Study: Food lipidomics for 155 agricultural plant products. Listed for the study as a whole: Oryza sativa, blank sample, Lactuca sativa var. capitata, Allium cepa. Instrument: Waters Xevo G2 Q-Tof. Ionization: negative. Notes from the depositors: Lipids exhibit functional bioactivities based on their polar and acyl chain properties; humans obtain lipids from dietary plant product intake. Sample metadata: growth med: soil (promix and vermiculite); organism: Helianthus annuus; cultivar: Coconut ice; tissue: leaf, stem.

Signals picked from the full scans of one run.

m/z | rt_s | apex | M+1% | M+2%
672.4762 | 372 | 4.5e2 | 65 | -
742.6327 | 372 | 3.8e2 | - | -
913.6927 | 372 | 2.7e2 | - | -
850.6382 | 373 | 5.6e2 | - | -
762.5997 | 373 | 2.4e2 | - | -
670.4666 | 373 | 2.2e2 | - | -
120.0560 | 373 | 1.6e2 | - | -
934.7211 | 373 | 6.0e2 | - | -
694.4488 | 373 | 3.8e2 | - | -
811.6331 | 373 | 3.5e2 | - | -
106.0424 | 373 | 2.0e2 | - | -
874.6810 | 373 | 1.7e2 | - | -
101.9341 | 373 | 1.5e2 | - | -
906.6569 | 374 | 3.2e2 | - | -
936.7186 | 374 | 3.1e2 | - | -
997.7089 | 374 | 2.5e2 | - | -
1101.8002 | 374 | 1.8e2 | - | -
898.7388 | 374 | 3.9e2 | - | -
765.6206 | 374 | 3.8e2 | - | -
852.6441 | 374 | 3.8e2 | - | -
123.0563 | 374 | 2.4e2 | - | -
794.6830 | 374 | 2.2e2 | - | -
143.9505 | 374 | 1.8e2 | - | -
563.5096 | 374 | 1.7e2 | - | -
870.6212 | 374 | 4.8e2 | - | -
231.9298 | 374 | 1.6e2 | - | -
913.6690 | 374 | 3.7e2 | - | -
961.7354 | 374 | 3.2e2 | - | -
127.0518 | 374 | 2.2e2 | - | -
517.4611 | 374 | 1.7e2 | - | -
861.6700 | 375 | 5.4e2 | - | -
535.5033 | 375 | 3.0e2 | - | -
877.6357 | 375 | 2.2e2 | - | -
966.6367 | 375 | 4.4e2 | - | -
827.6288 | 375 | 2.6e2 | - | -
106.0381 | 375 | 2.4e2 | - | -
102.9334 | 375 | 1.9e2 | - | -
852.6557 | 375 | 4.5e2 | - | -
1031.7726 | 375 | 3.6e2 | - | -
124.0515 | 376 | 2.0e2 | - | -
673.4755 | 376 | 2.9e2 | - | -
905.6706 | 376 | 4.3e2 | - | -
159.9719 | 377 | 2.1e2 | - | -
769.4438 | 377 | 1.8e2 | - | -
696.4714 | 377 | 4.8e2 | - | -
868.6069 | 377 | 2.8e2 | - | -
1102.7807 | 377 | 1.8e2 | - | -
904.6509 | 377 | 3.2e2 | - | -
115.9193 | 377 | 3.0e2 | - | -
130.0410 | 377 | 1.6e2 | - | -
888.6729 | 377 | 1.5e2 | - | -
670.4425 | 377 | 4.2e2 | - | -
916.6879 | 377 | 3.3e2 | - | -
931.6829 | 377 | 3.1e2 | - | -
148.0541 | 377 | 2.6e2 | - | -
1439.9175 | 377 | 1.7e2 | - | -
826.6313 | 378 | 4.2e2 | - | -
958.7044 | 378 | 2.2e2 | - | -
691.4319 | 378 | 5.7e2 | - | -
195.8068 | 378 | 2.3e2 | - | -
699.5030 | 378 | 2.2e2 | - | -
453.4569 | 378 | 4.8e2 | - | -
153.0629 | 378 | 2.3e2 | - | -
906.6647 | 378 | 2.1e2 | - | -
966.6306 | 378 | 5.0e2 | - | -
1055.7886 | 378 | 2.5e2 | - | -
320.7109 | 378 | 1.7e2 | - | -
939.6093 | 379 | 1.7e2 | - | -
125.0336 | 379 | 1.7e2 | - | -
122.0364 | 379 | 1.7e2 | - | -
900.6818 | 379 | 1.8e2 | - | -
870.5604 | 379 | 5.1e2 | - | -
197.8060 | 379 | 3.0e2 | - | -
137.0129 | 379 | 2.2e2 | - | -
828.6391 | 379 | 2.1e2 | - | -
142.8807 | 379 | 2.8e2 | - | -
982.6978 | 379 | 1.5e2 | - | -
869.5825 | 380 | 4.4e2 | - | -
902.6697 | 380 | 2.6e2 | - | -
1074.7524 | 380 | 1.9e2 | - | -
756.6705 | 380 | 5.5e2 | - | -
670.4507 | 380 | 2.7e2 | - | -
1047.7261 | 380 | 2.2e2 | - | -
931.6727 | 380 | 1.8e2 | - | -
1058.7576 | 380 | 5.7e2 | - | -
856.5987 | 380 | 2.8e2 | - | -
802.5460 | 380 | 1.8e2 | - | -
932.6894 | 380 | 1.7e2 | - | -
517.4642 | 380 | 1.6e2 | - | -
966.6511 | 380 | 2.7e2 | - | -
148.0511 | 380 | 2.5e2 | - | -
911.7028 | 380 | 2.2e2 | - | -
769.4246 | 380 | 1.8e2 | - | -
669.4540 | 381 | 6.0e2 | - | -
773.6622 | 381 | 2.0e2 | - | -
127.0538 | 381 | 1.7e2 | - | -
757.6744 | 381 | 2.9e2 | - | -
726.6645 | 381 | 2.8e2 | - | -
951.5170 | 381 | 2.5e2 | - | -
931.6949 | 381 | 2.3e2 | - | -
826.5520 | 381 | 2.1e2 | - | -
938.6082 | 381 | 2.1e2 | - | -
195.8114 | 381 | 3.6e2 | - | -
134.0331 | 381 | 3.2e2 | - | -
563.5135 | 381 | 1.9e2 | - | -
692.4249 | 381 | 1.9e2 | - | -
694.6350 | 381 | 1.8e2 | - | -
144.8823 | 382 | 2.8e2 | - | -
699.5014 | 382 | 2.1e2 | - | -
591.5395 | 382 | 4.5e2 | - | -
112.9963 | 382 | 3.7e2 | - | -
197.8067 | 382 | 3.2e2 | - | -
710.6704 | 382 | 1.6e2 | - | -
1083.7738 | 382 | 1.7e2 | - | -
826.6566 | 382 | 1.7e2 | - | -
746.6347 | 383 | 3.8e2 | - | -
123.0561 | 383 | 2.7e2 | - | -
904.6514 | 383 | 3.0e2 | - | -
1441.9129 | 383 | 3.6e2 | - | -
124.0497 | 383 | 3.2e2 | - | -
1074.7473 | 383 | 2.7e2 | - | -
1090.7453 | 383 | 1.9e2 | - | -
670.4624 | 384 | 2.6e2 | - | -
142.8826 | 384 | 2.5e2 | - | -
1069.7640 | 384 | 2.4e2 | - | -
134.0366 | 384 | 2.3e2 | - | -
1064.7348 | 384 | 1.6e2 | - | -
852.6290 | 384 | 5.0e2 | - | -
697.4754 | 384 | 4.3e2 | - | -
938.5265 | 384 | 2.7e2 | - | -
199.8059 | 384 | 2.3e2 | - | -
791.6278 | 384 | 2.0e2 | - | -
174.9533 | 384 | 1.6e2 | - | -
937.5358 | 384 | 3.1e2 | - | -
730.6304 | 384 | 2.9e2 | - | -
1055.7775 | 384 | 1.9e2 | - | -
758.6560 | 385 | 2.4e2 | - | -
692.6665 | 385 | 3.3e2 | - | -
1090.7323 | 385 | 2.6e2 | - | -
1068.7472 | 386 | 5.0e2 | 45 | -
776.6934 | 386 | 2.5e2 | - | -
322.7200 | 386 | 2.2e2 | - | -
852.6415 | 386 | 6.9e2 | - | -
870.6366 | 386 | 4.3e2 | - | -
1073.7507 | 386 | 3.2e2 | - | -
1041.7138 | 386 | 2.8e2 | - | -
107.0248 | 386 | 1.4e2 | - | -
691.4288 | 386 | 6.3e2 | - | -
740.6693 | 386 | 4.7e2 | - | -
1104.7343 | 386 | 4.5e2 | - | -
148.0507 | 386 | 2.7e2 | - | -
324.7101 | 386 | 2.3e2 | - | -
793.4361 | 386 | 2.2e2 | - | -
101.9326 | 386 | 2.1e2 | - | -
731.6379 | 387 | 1.8e2 | - | -
842.5969 | 387 | 1.6e2 | - | -
1125.7123 | 387 | 2.0e2 | - | -
853.6257 | 387 | 4.3e2 | - | -
195.8114 | 387 | 2.4e2 | - | -
672.4812 | 387 | 4.8e2 | - | -
1068.7652 | 387 | 3.2e2 | - | -
699.4895 | 387 | 2.3e2 | - | -
123.0193 | 387 | 1.9e2 | - | -
1442.9240 | 388 | 4.7e2 | - | -
769.4337 | 388 | 3.0e2 | 46 | -
134.0339 | 388 | 2.2e2 | - | -
101.9356 | 388 | 1.7e2 | - | -
106.0387 | 388 | 3.1e2 | - | -
1095.7580 | 388 | 2.0e2 | - | -
951.5127 | 388 | 1.7e2 | - | -
670.4653 | 388 | 4.0e2 | - | -
904.6681 | 388 | 2.9e2 | - | -
938.5350 | 388 | 2.9e2 | 80 | -
1007.7596 | 389 | 6.1e2 | - | -
1103.7213 | 389 | 2.0e2 | - | -
673.4818 | 389 | 6.3e2 | - | -
874.6777 | 389 | 2.8e2 | 74 | -
698.4805 | 389 | 2.6e2 | - | -
871.6240 | 389 | 1.9e2 | - | -
1441.9301 | 390 | 4.1e2 | - | -
533.4946 | 390 | 2.2e2 | - | -
769.4237 | 390 | 2.7e2 | - | -
144.8851 | 390 | 2.2e2 | - | -
219.8434 | 390 | 2.1e2 | - | -
953.6273 | 390 | 1.5e2 | - | -
159.9753 | 390 | 4.9e2 | - | -
144.8823 | 390 | 3.2e2 | - | -
916.6996 | 390 | 2.4e2 | - | -
195.8069 | 390 | 1.7e2 | - | -
699.4743 | 391 | 3.1e2 | - | -
1441.8676 | 391 | 4.4e2 | - | -
904.6588 | 391 | 1.9e2 | - | -
696.4631 | 391 | 4.1e2 | - | -
182.8369 | 391 | 2.4e2 | - | -
802.5622 | 391 | 1.4e2 | - | -
691.4425 | 392 | 4.0e2 | - | -
765.6117 | 392 | 2.9e2 | - | -
952.6233 | 392 | 2.6e2 | - | -
951.5208 | 392 | 1.8e2 | - | -
929.7053 | 392 | 2.4e2 | - | -
